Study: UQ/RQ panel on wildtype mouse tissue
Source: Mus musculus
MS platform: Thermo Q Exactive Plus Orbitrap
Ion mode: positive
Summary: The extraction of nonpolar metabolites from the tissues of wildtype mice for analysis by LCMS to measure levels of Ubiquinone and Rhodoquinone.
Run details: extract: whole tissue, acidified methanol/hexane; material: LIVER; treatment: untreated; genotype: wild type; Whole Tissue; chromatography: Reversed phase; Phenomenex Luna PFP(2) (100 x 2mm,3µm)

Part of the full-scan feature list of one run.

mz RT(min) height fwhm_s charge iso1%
983.814 7.02 1.8e4 7 1 57
924.766 7.03 3.8e4 9 - -
903.669 7.03 2.1e4 9 - -
757.586 7.03 1.8e4 16 - -
842.700 7.03 1.7e4 12 - -
857.650 7.04 2.3e4 7 - -
890.662 7.06 2.3e4 17 - -
975.769 7.06 2.1e4 8 1 40
635.462 7.07 1.8e4 9 - -
906.758 7.11 3.1e4 7 - -
905.678 7.12 4.2e4 5 - -
916.688 7.12 3.1e4 63 - -
785.573 7.12 3.0e4 7 - -
929.668 7.12 2.8e4 23 - -
799.569 7.12 2.4e4 31 1 53
787.607 7.12 2.3e4 15 - -
813.613 7.12 2.3e4 11 - -
856.654 7.12 2.1e4 24 - -
967.705 7.12 2.1e4 9 - -
713.434 7.12 1.8e4 9 - -
963.722 7.12 1.7e4 6 - -
872.763 7.12 1.6e4 6 - -
716.557 7.13 1.7e4 14 1 55
837.592 7.13 1.7e4 4 - -
864.657 7.13 1.6e4 17 - -
805.710 7.14 2.5e4 9 1 61
887.690 7.15 3.1e4 9 - -
810.593 7.15 2.2e4 9 - -
801.588 7.15 1.9e4 13 - -
757.580 7.15 1.8e4 4 - -
737.543 7.18 2.1e4 36 - -
813.607 7.19 2.4e4 24 - -
773.559 7.19 2.1e4 6 - -
605.418 7.19 1.7e4 62 - -
889.663 7.20 3.2e4 4 - -
925.691 7.21 3.3e4 12 - -
811.591 7.21 2.8e4 21 1 38
855.637 7.21 2.8e4 26 - -
888.783 7.21 1.7e4 10 - -
683.429 7.22 2.0e4 38 1 48
969.728 7.22 1.8e4 4 - -
659.530 7.22 1.7e4 41 - -
649.451 7.23 2.3e4 23 - -
839.668 7.24 2.6e4 12 - -
645.447 7.24 2.2e4 11 - -
801.600 7.25 2.4e4 4 - -
862.793 7.25 2.1e4 6 - -
953.709 7.25 2.0e4 22 - -
842.698 7.25 2.0e4 11 - -
872.754 7.25 1.9e4 7 - -
952.713 7.25 1.6e4 7 - -
886.703 7.26 5.1e4 101 - -
932.681 7.26 3.2e4 67 - -
857.662 7.26 3.2e4 37 1 61
841.705 7.26 2.5e4 6 - -
942.711 7.26 2.2e4 22 - -
809.582 7.26 1.9e4 7 - -
775.580 7.26 1.8e4 2 - -
823.577 7.26 1.7e4 5 - -
827.606 7.26 1.7e4 13 - -
905.672 7.27 3.6e4 6 - -
903.640 7.27 2.4e4 6 - -
786.620 7.27 2.3e4 22 - -
780.550 7.27 2.1e4 80 - -
673.491 7.28 2.6e4 12 - -
928.712 7.28 2.3e4 7 - -
890.658 7.28 2.3e4 14 - -
840.681 7.28 2.3e4 9 - -
837.599 7.28 2.1e4 6 - -
861.620 7.28 1.9e4 12 - -
757.582 7.28 1.7e4 6 - -
626.668 7.29 2.8e4 12 1 47
882.650 7.33 3.2e4 4 - -
969.726 7.35 1.6e4 6 - -
881.665 7.37 4.6e4 5 - -
645.453 7.37 2.4e4 37 - -
945.727 7.37 2.3e4 6 1 57
903.668 7.37 2.3e4 8 1 60
859.674 7.37 1.8e4 31 - -
879.755 7.37 1.8e4 4 - -
807.566 7.37 1.7e4 7 - -
890.689 7.38 2.2e4 5 - -
810.580 7.38 2.0e4 21 - -
809.574 7.38 1.8e4 6 - -
829.617 7.38 1.7e4 6 - -
787.600 7.40 2.6e4 19 - -
675.495 7.40 1.9e4 7 - -
872.771 7.40 1.7e4 6 - -
933.702 7.41 5.1e4 7 - -
914.724 7.41 4.2e4 39 - -
887.693 7.41 3.9e4 8 - -
879.645 7.41 3.4e4 21 - -
927.695 7.41 3.3e4 24 - -
677.472 7.41 3.3e4 31 - -
621.440 7.41 2.8e4 33 - -
839.670 7.41 2.5e4 3 - -
967.721 7.41 2.4e4 31 - -
945.710 7.41 2.2e4 3 - -
835.590 7.41 2.1e4 11 - -
944.716 7.41 1.9e4 14 - -
641.355 7.41 1.9e4 7 - -
843.722 7.41 1.9e4 11 - -
674.498 7.41 1.8e4 51 - -
842.696 7.41 1.8e4 19 - -
716.550 7.41 1.7e4 49 - -
879.627 7.42 3.1e4 9 - -
837.599 7.42 2.1e4 3 - -
619.438 7.42 1.9e4 45 - -
775.573 7.42 1.8e4 19 - -
975.767 7.43 2.4e4 15 - -
604.530 7.44 4.8e4 20 1 22
801.601 7.44 2.1e4 13 - -
757.590 7.44 1.9e4 7 - -
928.832 7.45 2.3e4 7 1 45
933.793 7.47 3.6e4 3 1 68
904.846 7.48 2.4e4 8 - -
942.271 7.48 2.1e4 9 2 128
748.550 7.48 1.6e4 49 - -
737.534 7.49 1.8e4 11 - -
723.507 7.49 1.8e4 45 - -
878.827 7.50 2.7e4 9 - -
965.720 7.52 2.3e4 30 - -
837.606 7.52 1.9e4 6 - -
827.596 7.53 2.1e4 5 - -
688.529 7.53 1.9e4 18 - -
880.660 7.53 1.9e4 6 - -
839.674 7.53 1.9e4 14 - -
783.570 7.53 1.9e4 7 - -
929.265 7.54 2.4e4 12 1 81
652.449 7.55 4.5e4 19 - -
928.750 7.55 2.1e4 5 - -
809.591 7.55 1.7e4 3 - -
651.453 7.57 3.8e4 24 - -
966.732 7.59 2.2e4 17 - -
649.443 7.59 1.9e4 6 1 40
793.582 7.59 1.7e4 4 - -
781.565 7.59 1.6e4 6 - -
653.455 7.60 3.6e4 18 1 33
927.719 7.60 3.1e4 9 - -
888.763 7.60 2.3e4 27 - -
813.604 7.60 2.2e4 10 - -
799.564 7.60 1.8e4 9 - -
947.691 7.60 1.7e4 4 - -
667.455 7.61 1.8e4 29 - -
942.745 7.62 2.3e4 7 - -
732.551 7.62 2.1e4 36 - -
945.724 7.62 1.9e4 12 - -
737.543 7.62 1.8e4 13 - -
953.727 7.62 1.7e4 13 - -
739.504 7.62 1.6e4 20 - -
908.692 7.63 3.9e4 8 - -
850.796 7.64 3.7e4 10 - -
916.725 7.64 2.7e4 4 - -
902.810 7.64 2.5e4 5 - -
851.787 7.64 2.4e4 10 - -
837.592 7.64 1.8e4 5 - -
614.489 7.64 1.7e4 22 - -
693.468 7.64 1.6e4 17 - -
713.436 7.64 1.6e4 6 - -
827.602 7.66 1.7e4 25 - -
811.591 7.67 2.5e4 6 - -
809.594 7.68 1.8e4 5 - -
944.725 7.68 1.7e4 11 - -
975.774 7.69 2.0e4 18 - -
934.684 7.71 3.8e4 14 - -
811.583 7.71 2.8e4 36 - -
669.431 7.71 2.3e4 7 1 42
944.713 7.71 2.0e4 19 - -
947.674 7.71 1.9e4 6 - -
835.590 7.71 1.9e4 12 1 57
641.354 7.71 1.8e4 9 - -
788.616 7.71 1.7e4 24 - -
914.730 7.72 4.8e4 3 - -
887.689 7.72 3.8e4 4 - -
879.623 7.72 3.5e4 8 - -
929.666 7.72 3.2e4 32 - -
951.701 7.72 2.8e4 29 - -
890.689 7.72 2.2e4 5 - -
757.583 7.72 2.1e4 10 - -
858.672 7.72 2.1e4 15 - -
840.667 7.72 2.0e4 8 - -
773.567 7.72 2.0e4 15 - -
901.669 7.72 1.8e4 6 - -
819.597 7.72 1.7e4 25 - -
841.697 7.73 3.2e4 33 1 51
673.489 7.73 2.5e4 33 - -
801.594 7.73 2.4e4 29 - -
783.575 7.73 2.4e4 22 - -
903.667 7.73 2.3e4 10 1 58
649.446 7.73 2.0e4 9 - -
947.733 7.73 1.8e4 4 - -
927.701 7.74 3.8e4 18 1 46
879.649 7.74 3.4e4 38 1 64
781.579 7.74 1.8e4 10 - -
666.643 7.75 2.5e4 41 - -
787.608 7.75 2.5e4 7 - -
813.593 7.75 2.2e4 11 - -
810.582 7.75 2.1e4 18 - -
953.718 7.75 2.0e4 25 - -
839.670 7.76 2.0e4 4 - -
